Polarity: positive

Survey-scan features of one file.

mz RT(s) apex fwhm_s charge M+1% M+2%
603.515 1057 4.7e1 3 - - -
680.625 1057 4.6e1 4 - - -
548.463 1057 4.5e1 7 - - -
105.960 1057 4.3e1 5 - - -
141.141 1057 3.2e1 3 - - -
586.496 1057 3.1e1 6 - - -
834.663 1057 1.8e1 6 - - -
628.530 1058 4.8e1 5 - - -
647.571 1058 4.6e1 5 - - -
534.457 1058 3.7e1 5 - - -
938.694 1058 3.3e1 5 - - -
215.123 1058 2.9e1 6 - - -
705.573 1058 2.7e1 5 - - -
782.111 1058 5.4e1 3 - - -
401.917 1058 5.1e1 6 - - -
654.526 1058 3.2e1 4 - - -
596.557 1059 5.2e1 2 - - -
783.120 1059 4.5e1 3 - - -
510.449 1059 2.7e1 6 - - -
487.332 1059 2.4e1 6 - - -
611.462 1059 2.2e1 4 - - -
621.558 1059 5.8e1 7 - - -
1006.660 1059 3.8e1 10 - - -
431.897 1059 2.9e1 6 - - -
726.613 1059 2.4e1 3 - - -
1285.624 1059 2.4e1 6 - - -
939.699 1059 2.1e1 5 - - -
938.680 1060 5.7e1 10 - - -
590.524 1060 5.6e1 4 - - -
732.667 1060 3.2e1 4 - - -
639.615 1060 2.9e1 4 - - -
719.655 1060 2.7e1 3 - - -
573.461 1060 2.7e1 3 - - -
635.838 1060 2.3e1 7 - - -
537.873 1060 4.7e1 14 - - -
666.755 1060 4.4e1 4 - - -
603.523 1060 3.9e1 4 - - -
700.603 1060 3.9e1 4 - - -
1023.561 1060 3.1e1 4 - - -
871.698 1060 1.9e1 3 - - -
217.100 1060 1.5e1 9 - - -
1178.679 1061 5.7e1 10 - - -
870.706 1061 5.5e1 10 - - -
581.532 1061 4.9e1 4 - - -
591.511 1061 4.6e1 6 - - -
574.492 1061 3.5e1 5 - - -
553.501 1061 3.3e1 4 - - -
599.469 1061 3.2e1 4 - - -
1149.664 1061 2.8e1 3 - - -
1353.619 1061 2.1e1 5 - - -
401.911 1061 5.4e1 6 - - -
576.510 1061 5.1e1 2 - - -
603.503 1061 4.2e1 6 - - -
684.570 1061 3.8e1 4 1 64 -
677.620 1061 3.1e1 4 - - -
431.885 1061 2.4e1 8 - - -
635.821 1061 2.3e1 4 - - -
717.650 1061 2.1e1 3 - - -
443.294 1061 1.7e1 5 - - -
593.529 1062 5.5e1 4 - - -
554.524 1062 5.0e1 7 - - -
945.737 1062 4.9e1 8 - - -
540.512 1062 4.4e1 4 - - -
613.504 1062 3.5e1 3 - - -
1074.649 1062 3.2e1 9 - - -
1222.628 1062 3.2e1 9 - - -
556.537 1062 2.8e1 7 - - -
446.861 1062 2.4e1 5 - - -
718.778 1062 2.3e1 5 - - -
680.618 1062 5.8e1 6 - - -
741.812 1062 5.7e1 10 - - -
668.567 1062 5.3e1 8 - - -
1382.611 1062 3.0e1 5 - - -
687.594 1062 2.8e1 4 - - -
922.683 1062 2.7e1 5 - - -
1450.571 1062 2.3e1 6 - - -
1043.702 1062 2.2e1 5 - - -
508.893 1062 2.2e1 6 - - -
1179.684 1062 1.7e1 4 - - -
880.742 1062 1.3e1 5 - - -
615.524 1063 4.6e1 7 - - -
627.511 1063 3.7e1 9 - - -
601.491 1063 3.6e1 4 - - -
520.439 1063 3.2e1 7 - - -
1314.633 1063 2.7e1 7 - - -
441.273 1063 4.3e1 7 - - -
1217.659 1063 4.1e1 9 - - -
673.573 1063 3.9e1 8 - - -
522.455 1063 3.7e1 9 - - -
242.918 1063 2.8e1 5 - - -
1346.579 1063 2.1e1 5 - - -
550.486 1064 5.2e1 11 - - -
579.510 1064 4.9e1 4 - - -
628.520 1064 4.3e1 8 - - -
614.515 1064 4.2e1 8 - - -
682.582 1064 3.3e1 3 - - -
733.605 1064 2.3e1 5 - - -
649.590 1064 5.8e1 5 - - -
568.526 1064 5.6e1 8 - - -
629.517 1064 4.3e1 7 - - -
